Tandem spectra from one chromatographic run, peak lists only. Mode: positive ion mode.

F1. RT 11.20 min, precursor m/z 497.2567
335.1486:100%;332.1470:45%;189.0050:34%;279.0912:32%;336.1555:31%;91.0388:30%;337.1504:27%;145.0488:27%;85.0272:23%;205.0175:20%;333.1482:20%;209.0048:20%;336.2560:20%;351.2411:20%;495.7556:19%;227.0567:18%;223.0748:18%;243.0531:18%;462.3108:18%;367.6583:18%;273.9865:17%;478.9635:16%;208.8355:15%;253.0688:15%;266.1641:15%;461.2911:15%;280.0892:14%;341.1413:14%;189.1765:14%;81.0369:13%;81.0612:13%;336.3569:13%;167.0188:12%;178.9803:12%;197.0505:12%;361.1971:12%

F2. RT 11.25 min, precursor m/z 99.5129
97.0102:100%;88.0038:88%;90.8782:47%;98.0043:44%

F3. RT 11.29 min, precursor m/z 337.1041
337.1013:100%;277.1152:18%;95.0884:15%;162.9011:12%;83.0858:11%;149.1348:11%;223.1991:11%;156.1374:10%;114.0934:9%;168.8590:9%;290.0897:8%;283.1415:8%;233.2277:7%;257.8141:5%

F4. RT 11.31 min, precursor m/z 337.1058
337.1039:100%;321.3233:15%;128.1071:10%;319.0491:9%;335.0176:8%;308.1443:8%;135.1183:8%;139.1033:8%;184.1775:8%;219.2217:8%;305.7862:7%;335.1288:7%;288.8815:6%;312.8345:6%;270.8526:6%;109.1015:5%;272.8662:5%;95.0847:5%;282.2699:5%;303.3029:5%;251.1988:5%;100.0759:4%

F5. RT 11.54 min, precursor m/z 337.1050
337.1027:100%;121.1057:13%;232.8642:12%;109.1007:12%;83.0847:11%;85.1007:9%;227.8963:9%;184.1680:7%;281.0406:7%;277.1864:7%;161.0853:7%;334.8395:7%;233.0997:5%

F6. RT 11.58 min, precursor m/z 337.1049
337.1061:100%;184.8792:7%;109.1025:7%;115.0644:7%;135.1204:7%;166.1207:7%;115.9686:6%;218.8686:6%;272.9683:6%;303.3061:6%;335.2502:5%;209.8698:5%;334.1223:4%;224.1267:4%;76.9338:4%;326.9120:4%;318.8816:3%

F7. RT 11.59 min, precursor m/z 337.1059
337.1079:100%;308.8457:12%;237.2356:11%;139.1145:9%;298.0525:9%;335.2163:9%;287.9827:8%;168.0769:7%;208.2044:7%;312.8770:7%;273.0644:6%;291.0891:6%;299.2018:6%;316.1111:6%;290.0756:5%;335.3076:5%

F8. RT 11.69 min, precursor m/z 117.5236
76.9406:100%;93.9466:63%

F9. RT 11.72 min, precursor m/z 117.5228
94.9425:100%;93.9470:90%;115.9631:42%

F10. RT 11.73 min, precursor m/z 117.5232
93.9500:100%

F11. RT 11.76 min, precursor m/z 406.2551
385.7378:100%;394.7460:87%;190.0083:36%;395.7428:35%;85.0285:32%;386.2384:29%;268.0841:28%;386.7359:27%;262.0781:26%;396.2377:25%;145.0506:25%;384.2292:25%;387.2379:20%;377.2370:18%;233.9090:16%;185.0312:15%;394.2281:15%;226.0783:14%;331.1861:14%;248.8890:14%;355.8252:14%;236.0069:14%;233.0209:13%;262.2475:13%;186.0370:13%;197.9971:13%;374.7201:12%;397.2518:12%;406.2504:12%;187.0197:12%;254.0700:12%;272.1054:12%;314.1641:12%;375.2475:12%;385.6527:12%;386.6861:12%

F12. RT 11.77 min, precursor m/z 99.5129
88.0045:100%;97.0117:72%;98.0125:27%

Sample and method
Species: Citrus sinensis
Instrument: maXis 4G
Preparation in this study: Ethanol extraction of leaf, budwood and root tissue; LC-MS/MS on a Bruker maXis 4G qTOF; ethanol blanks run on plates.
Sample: health: Sick; setting: orchard grove; extract: ethanol; disease rating: 4.5; genotype: rootstock Swingle; material: Budwood; strain: Valencia scion
Title: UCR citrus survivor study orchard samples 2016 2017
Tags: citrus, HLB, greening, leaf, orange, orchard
